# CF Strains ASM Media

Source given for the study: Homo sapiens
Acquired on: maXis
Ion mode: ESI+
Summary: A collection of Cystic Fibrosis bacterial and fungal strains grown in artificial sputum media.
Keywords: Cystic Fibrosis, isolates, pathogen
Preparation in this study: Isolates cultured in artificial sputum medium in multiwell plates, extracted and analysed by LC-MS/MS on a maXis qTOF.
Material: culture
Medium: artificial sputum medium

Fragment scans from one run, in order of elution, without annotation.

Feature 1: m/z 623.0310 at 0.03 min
mz,intensity
125.991,22
147.002,17
229.982,16
245.945,20
269.998,17
289.948,19
333.951,16
393.967,39
395.974,16
415.971,17
455.983,37
457.982,31
475.994,26
477.989,61
540.009,86
541.017,20
558.019,59
623.034,100

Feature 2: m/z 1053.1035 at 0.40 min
mz,intensity
85.906,8
86.096,8
132.102,6
136.076,8
174.040,7
175.003,13
190.014,8
810.100,9
922.008,100
923.014,33
924.026,17

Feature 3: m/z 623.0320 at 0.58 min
mz,intensity
59.907,14
81.038,13
84.079,14
192.077,13
289.937,21
300.863,19
320.837,17
333.939,13
393.968,16
455.988,16
457.990,14
475.991,42
477.990,17
540.002,54
541.003,20
558.016,18
620.272,13
623.034,100

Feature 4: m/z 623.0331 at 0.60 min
mz,intensity
136.067,22
187.972,19
248.987,18
291.943,21
300.849,21
331.954,17
388.755,21
393.970,38
394.022,16
415.973,17
429.509,19
458.192,21
476.002,29
477.981,24
510.275,22
540.010,67
558.015,21
623.035,100

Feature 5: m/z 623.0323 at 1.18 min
mz,intensity
130.055,15
198.981,15
205.095,18
249.096,15
254.918,15
289.944,23
393.982,19
413.979,15
457.992,15
475.991,41
477.985,29
494.003,15
519.979,15
540.007,100
540.091,15
541.009,16
602.026,21
623.032,74

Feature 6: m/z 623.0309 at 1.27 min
mz,intensity
261.839,18
286.940,17
317.953,17
331.999,18
353.701,17
367.825,20
393.973,54
411.981,17
415.973,20
455.986,17
457.981,22
475.988,43
477.993,34
540.011,100
541.015,22
541.872,21
558.016,79
623.031,63

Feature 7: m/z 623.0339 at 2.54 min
mz,intensity
205.081,18
214.059,15
266.927,16
269.933,28
271.915,17
310.157,16
325.655,18
415.977,33
428.072,17
446.192,16
470.222,16
477.987,18
493.995,16
540.002,63
558.026,36
611.506,18
621.347,16
623.032,100

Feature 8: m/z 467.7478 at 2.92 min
mz,intensity
86.060,13
97.070,14
141.849,13
169.133,47
187.110,31
189.090,24
197.128,92
227.143,15
236.000,13
282.177,17
284.196,13
286.177,100
291.076,16
320.190,13
328.200,13
394.668,13
402.718,15
453.298,15

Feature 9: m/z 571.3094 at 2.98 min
mz,intensity
84.047,14
113.052,15
127.089,25
143.081,19
181.066,16
197.131,23
198.138,16
213.086,23
215.143,35
230.115,100
231.094,22
243.133,39
330.187,23
352.170,15
368.191,14
373.170,14
472.237,15
479.244,17

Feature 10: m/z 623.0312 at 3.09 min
mz,intensity
62.080,19
127.059,21
157.091,19
231.087,22
246.927,21
292.723,20
311.166,19
311.225,19
353.219,19
381.693,20
407.229,22
415.969,23
477.990,45
490.250,22
540.004,100
558.028,21
620.895,19
623.031,61

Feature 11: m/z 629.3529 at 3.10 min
mz,intensity
143.090,21
147.076,16
171.075,16
175.102,16
239.161,16
244.131,100
245.131,19
260.159,24
309.191,16
318.160,17
365.214,19
384.232,18
412.259,17
415.219,20
417.233,26
545.825,18
589.271,17
629.355,19

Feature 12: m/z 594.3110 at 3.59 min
mz,intensity
45.905,19
110.074,16
115.037,15
120.082,43
156.079,17
173.129,92
178.850,15
201.125,100
202.128,33
233.167,33
261.160,30
262.162,19
281.112,54
314.206,49
388.194,16
394.195,21
416.982,17
543.246,16

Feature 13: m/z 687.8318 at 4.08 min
mz,intensity
186.121,10
213.121,12
217.082,19
229.157,100
231.160,10
288.132,12
331.181,11
340.169,10
343.194,17
431.150,10
436.167,10
440.249,31
441.249,14
472.200,11
521.758,12
536.380,10
553.337,23
685.348,15

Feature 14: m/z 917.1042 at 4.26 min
mz,intensity
120.080,69
147.079,73
177.060,64
261.121,77
262.112,79
302.219,100
321.211,77
408.156,62
437.176,71
461.337,71
564.226,95
572.304,68
630.302,66
660.193,65
786.166,70
786.751,64
798.981,62
915.399,64

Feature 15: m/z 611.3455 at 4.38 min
mz,intensity
110.075,15
120.083,15
148.064,13
197.130,24
214.169,15
227.106,18
245.113,100
246.116,39
296.200,19
344.191,14
367.226,17
367.264,13
369.259,14
420.921,16
434.176,20
447.241,14
455.258,16
472.291,16

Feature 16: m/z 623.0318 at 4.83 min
mz,intensity
159.096,21
246.927,20
252.746,20
265.163,22
289.933,23
291.935,22
331.956,40
350.966,23
381.255,24
413.972,36
415.975,35
455.989,38
475.985,28
477.993,37
540.008,65
558.021,56
620.523,31
623.031,100

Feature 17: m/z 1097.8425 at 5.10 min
mz,intensity
218.229,8
318.169,8
352.954,11
538.916,56
539.917,28
540.915,100
541.919,37
542.913,53
543.912,13
560.898,75
560.956,9
561.910,15
562.896,51
562.966,9
563.895,11
564.891,19
568.402,9
732.365,9

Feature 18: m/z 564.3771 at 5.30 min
mz,intensity
115.058,28
131.002,31
135.090,22
176.064,21
268.145,27
286.983,27
305.025,29
306.958,25
314.164,21
326.139,22
354.168,20
371.225,28
388.939,29
395.774,34
402.876,26
441.342,23
468.779,24
564.377,100

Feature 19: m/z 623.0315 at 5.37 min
mz,intensity
120.082,35
125.993,26
245.978,25
277.153,34
289.944,27
290.929,38
292.920,28
365.188,26
370.066,30
392.136,25
411.178,30
455.985,51
477.986,63
480.829,26
540.009,61
541.010,35
558.005,47
623.035,100

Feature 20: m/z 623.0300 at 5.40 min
mz,intensity
115.088,22
123.120,23
159.043,22
206.973,20
239.127,20
245.950,21
311.941,20
337.224,20
353.959,22
393.969,24
409.164,36
455.992,31
476.979,20
477.998,23
540.008,100
541.013,30
558.016,28
623.028,56

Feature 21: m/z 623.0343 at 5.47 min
mz,intensity
168.000,16
205.001,16
267.950,15
274.932,15
295.013,15
309.952,16
351.968,17
352.976,17
393.971,24
410.118,16
414.026,18
426.159,16
429.001,15
477.987,16
540.001,79
541.013,31
558.016,34
623.032,100

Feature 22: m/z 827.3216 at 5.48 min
mz,intensity
184.080,10
187.104,9
191.947,11
200.107,10
235.105,9
249.146,10
335.223,10
354.950,11
380.928,11
425.156,100
425.206,17
425.390,9
426.160,30
426.276,10
497.011,11
572.308,9
620.841,10
701.969,10

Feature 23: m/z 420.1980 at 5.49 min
mz,intensity
91.054,10
111.042,14
112.995,11
113.058,15
119.050,100
120.049,17
137.068,13
141.069,12
156.099,10
179.083,13
182.078,10
195.061,11
232.006,12
265.104,10
294.098,18
300.125,12
336.943,10
359.172,13

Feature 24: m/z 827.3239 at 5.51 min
mz,intensity
86.100,9
139.130,8
175.074,9
184.074,15
261.264,10
270.867,8
307.209,8
323.352,9
326.775,7
385.235,7
425.156,100
426.158,41
427.160,11
429.199,8
435.266,8
461.188,8
688.980,11
786.846,8

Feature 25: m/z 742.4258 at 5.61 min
mz,intensity
142.945,8
257.088,8
339.048,6
352.230,7
354.232,7
355.243,16
356.246,7
381.895,7
388.191,6
409.165,100
410.166,24
411.170,8
413.835,7
423.675,6
444.342,7
455.261,7
467.330,8
602.115,8

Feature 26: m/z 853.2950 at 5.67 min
mz,intensity
121.062,7
136.078,7
150.057,8
299.170,7
355.255,7
409.163,100
410.166,41
411.167,15
463.112,18
464.102,8
467.118,9
467.154,9
468.134,12
469.117,7
469.182,9
470.175,7
471.131,8
807.987,8

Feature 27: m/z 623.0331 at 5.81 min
mz,intensity
122.061,29
247.265,34
272.998,34
282.276,92
286.997,35
295.126,28
351.966,28
393.967,39
413.977,31
415.977,32
455.996,38
475.992,29
477.993,33
540.005,100
554.119,30
558.028,37
620.421,42
623.033,77

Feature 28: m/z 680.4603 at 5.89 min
mz,intensity
189.018,32
201.127,31
246.930,36
284.772,39
327.192,37
354.038,41
369.130,42
409.157,35
436.998,31
454.188,43
474.084,32
540.156,38
555.098,32
563.286,39
579.015,43
622.045,36
665.096,30
680.464,100

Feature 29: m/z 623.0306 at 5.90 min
mz,intensity
115.041,42
121.976,35
131.002,29
159.091,33
229.046,30
270.979,29
351.963,33
393.964,50
396.214,30
415.990,48
477.985,38
478.011,37
479.000,43
518.005,31
540.011,100
558.020,55
559.993,30
623.028,83

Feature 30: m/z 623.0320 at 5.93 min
mz,intensity
288.991,22
289.935,41
293.121,22
332.086,20
333.948,23
345.273,25
380.864,21
393.963,27
414.958,21
427.862,21
432.984,23
466.874,24
475.993,26
477.988,25
540.008,57
540.994,21
558.017,21
623.037,100

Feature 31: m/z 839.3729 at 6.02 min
mz,intensity
65.882,8
110.073,11
278.083,10
306.130,10
357.194,9
389.190,9
394.952,9
409.155,11
414.887,8
453.187,100
453.275,8
454.191,25
457.162,8
545.686,9
562.064,8
585.317,10
736.965,11
750.791,8

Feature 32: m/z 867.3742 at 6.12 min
mz,intensity
184.071,3
310.998,4
437.192,16
453.169,100
454.168,27
454.247,3
455.170,10
456.167,4
504.785,3

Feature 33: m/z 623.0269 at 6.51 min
mz,intensity
135.009,25
247.931,25
250.718,18
274.936,21
285.188,25
339.292,25
363.291,18
366.979,22
398.194,21
399.453,22
477.986,36
479.992,23
485.281,20
487.336,25
496.011,19
540.009,51
621.413,38
623.025,100

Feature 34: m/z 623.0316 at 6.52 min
mz,intensity
104.108,25
176.991,27
180.056,27
267.937,33
270.989,31
283.022,65
322.265,26
331.953,36
339.288,49
349.961,37
371.979,44
455.992,26
475.989,38
478.005,44
504.355,32
540.003,75
558.012,59
623.029,100

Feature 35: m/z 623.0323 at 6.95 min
mz,intensity
150.835,27
183.158,24
229.920,21
233.186,23
283.022,76
293.200,24
331.955,22
341.308,35
342.310,21
399.167,22
444.518,21
455.988,22
475.996,24
491.348,25
524.263,21
540.005,100
558.009,43
623.034,90

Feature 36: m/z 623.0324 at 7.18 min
mz,intensity
123.045,18
140.901,17
184.068,17
198.155,18
264.260,19
265.009,29
293.210,34
327.217,20
342.316,18
381.309,21
408.269,26
443.265,22
444.264,24
527.179,20
531.776,24
540.010,26
605.293,17
623.032,100

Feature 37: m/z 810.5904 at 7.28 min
mz,intensity
125.005,10
133.087,38
184.073,100
205.090,10
221.146,17
245.128,12
319.859,11
335.261,14
357.807,10
423.179,10
467.347,11
551.494,17
557.240,10
605.549,13
670.478,11
714.571,10
730.934,10
789.463,10

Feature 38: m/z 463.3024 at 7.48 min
mz,intensity
111.047,11
112.052,9
121.069,11
135.122,8
139.100,10
171.065,10
172.072,10
186.087,8
191.065,9
194.030,8
196.145,8
199.096,13
201.079,9
242.295,14
294.167,8
344.321,8
345.011,10
463.299,100

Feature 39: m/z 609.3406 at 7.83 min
mz,intensity
78.995,8
86.100,17
109.101,10
111.122,10
184.072,24
208.113,10
209.118,15
221.087,8
242.289,9
287.226,9
319.024,8
321.236,9
453.324,9
467.377,9
487.271,9
520.510,10
579.297,8
609.341,100

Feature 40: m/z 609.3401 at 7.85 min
mz,intensity
111.080,8
113.101,8
184.076,9
192.135,7
195.145,8
207.145,8
265.168,10
297.110,7
328.333,7
342.347,8
343.223,8
390.199,8
453.244,7
461.167,7
590.455,7
606.395,7
607.291,8
609.338,100

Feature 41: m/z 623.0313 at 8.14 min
mz,intensity
113.003,35
123.116,29
126.098,27
133.085,32
172.889,31
256.813,33
264.271,44
272.259,25
275.882,24
327.872,25
393.966,42
458.995,27
476.007,47
477.991,40
478.986,26
540.006,55
558.020,31
623.027,100

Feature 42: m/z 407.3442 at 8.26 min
mz,intensity
98.988,13
118.091,13
123.120,10
140.143,13
184.076,100
185.077,11
187.088,14
194.055,15
196.137,15
230.212,15
242.286,13
259.769,14
264.270,50
265.276,11
293.200,15
317.287,12
405.322,20
405.370,11

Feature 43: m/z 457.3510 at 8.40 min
mz,intensity
86.098,18
99.109,12
154.158,13
156.085,12
156.139,13
184.098,12
188.068,12
213.080,13
214.086,13
242.079,12
261.127,11
313.197,12
329.198,14
378.319,13
400.316,12
409.279,13
438.332,15
457.352,100

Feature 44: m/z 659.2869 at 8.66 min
mz,intensity
177.118,7
184.070,7
205.087,6
221.117,6
241.198,7
264.263,6
379.285,6
495.250,5
581.251,5
582.240,5
627.441,5
637.299,6
639.318,6
640.317,7
641.421,5
654.531,5
657.214,5
659.285,100

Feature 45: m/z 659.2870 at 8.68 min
mz,intensity
128.063,4
144.076,5
186.078,5
201.127,6
213.228,4
242.289,5
264.267,5
301.149,6
361.233,6
525.196,4
542.362,5
583.257,11
584.317,6
634.021,5
638.303,10
639.309,9
657.413,5
659.286,100

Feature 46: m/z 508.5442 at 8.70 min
mz,intensity
105.108,11
126.078,10
140.143,12
157.002,13
160.045,12
169.043,12
181.090,11
184.076,9
221.117,13
256.275,12
257.301,10
269.299,11
284.299,23
291.103,13
325.207,9
401.808,9
450.371,12
508.544,100

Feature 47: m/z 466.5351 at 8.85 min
mz,intensity
121.069,13
135.078,13
179.880,14
184.077,9
205.110,11
214.268,9
224.970,12
237.281,11
242.289,13
243.286,10
368.351,10
369.348,15
405.270,10
408.301,13
421.370,10
451.333,12
463.868,12
466.536,100

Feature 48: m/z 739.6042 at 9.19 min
mz,intensity
95.088,7
120.968,7
164.008,6
184.073,56
185.078,11
381.298,100
382.300,38
383.305,11
385.237,8
558.486,9
559.488,7
599.498,11
600.503,6
601.510,6
602.504,5
682.481,9
683.485,8
735.582,4

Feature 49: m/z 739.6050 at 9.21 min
mz,intensity
138.059,13
164.013,23
184.074,89
185.077,46
186.083,16
204.094,14
234.088,13
368.153,12
381.296,100
382.300,25
504.351,13
559.488,12
600.503,14
601.513,24
603.534,20
680.507,15
682.470,22
735.586,27

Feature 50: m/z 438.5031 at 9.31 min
mz,intensity
119.084,8
130.037,11
130.062,9
135.118,10
143.000,10
161.993,8
174.987,7
189.029,9
212.019,10
214.260,12
242.286,12
270.158,5
323.256,13
326.300,14
326.858,6
327.224,8
435.287,11
438.501,100

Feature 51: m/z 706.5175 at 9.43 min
mz,intensity
117.088,11
133.083,6
166.129,7
175.137,8
177.118,7
184.074,100
185.078,14
189.086,7
233.177,10
342.310,7
404.819,6
483.348,6
557.456,6
563.543,9
566.344,7
605.543,13
606.537,8
704.485,6

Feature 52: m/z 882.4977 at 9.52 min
mz,intensity
146.985,14
226.015,13
264.273,13
268.006,12
283.019,36
305.982,100
306.980,29
367.227,12
497.398,11
575.247,13
597.610,14
608.560,12
627.540,20
809.365,14
841.263,12
880.479,13
880.604,15
882.495,29

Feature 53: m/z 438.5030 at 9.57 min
mz,intensity
86.097,13
107.088,9
108.082,9
125.100,14
132.103,20
132.130,10
136.064,13
138.133,10
184.077,12
186.226,9
214.255,10
250.256,10
315.148,9
330.899,9
366.378,10
395.337,12
396.340,10
438.503,100

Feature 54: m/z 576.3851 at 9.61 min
mz,intensity
89.063,10
117.093,9
144.077,20
166.090,11
177.115,8
210.113,9
232.122,10
293.213,10
347.187,8
359.674,8
382.338,10
423.249,8
515.329,10
537.310,100
538.315,31
573.510,9
574.511,18
576.389,18

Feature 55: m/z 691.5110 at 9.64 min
mz,intensity
107.086,15
115.088,14
158.022,15
175.134,14
184.075,53
185.071,15
186.075,16
212.095,15
314.756,18
353.229,21
390.187,15
437.221,17
458.277,15
506.340,18
688.620,17
689.441,16
689.688,14
691.511,100

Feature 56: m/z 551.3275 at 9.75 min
mz,intensity
85.101,5
137.054,4
140.070,5
145.104,4
167.105,5
170.026,5
222.138,6
226.245,4
252.269,5
264.273,7
265.271,9
271.152,5
273.136,5
282.310,5
310.346,5
478.543,5
531.437,5
551.326,100

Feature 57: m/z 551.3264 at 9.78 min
mz,intensity
103.060,13
107.049,11
109.103,14
142.940,12
144.941,11
157.122,20
189.023,11
252.270,11
254.287,11
264.269,34
282.280,19
298.307,16
411.380,13
492.489,11
508.546,18
544.230,12
549.499,11
551.324,100

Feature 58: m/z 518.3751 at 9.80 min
mz,intensity
103.044,16
123.122,17
155.008,18
229.109,15
238.123,15
249.070,14
298.307,14
305.132,50
306.148,22
361.196,99
362.198,51
364.266,17
379.355,15
417.251,100
473.313,15
515.028,14
515.360,41
516.366,30

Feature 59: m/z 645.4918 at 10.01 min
mz,intensity
86.100,8
89.065,8
95.088,11
107.974,12
115.077,8
139.152,9
252.268,9
264.269,11
278.995,9
335.234,8
392.310,8
433.328,9
447.292,11
504.396,12
595.130,8
623.435,8
643.524,11
645.492,100

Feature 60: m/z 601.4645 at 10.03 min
mz,intensity
124.086,5
151.150,6
160.045,6
226.140,5
239.137,5
289.156,5
359.049,5
361.289,5
467.325,6
487.338,6
544.582,5
545.436,5
567.426,7
591.436,6
592.059,5
598.524,5
599.279,6
601.464,100
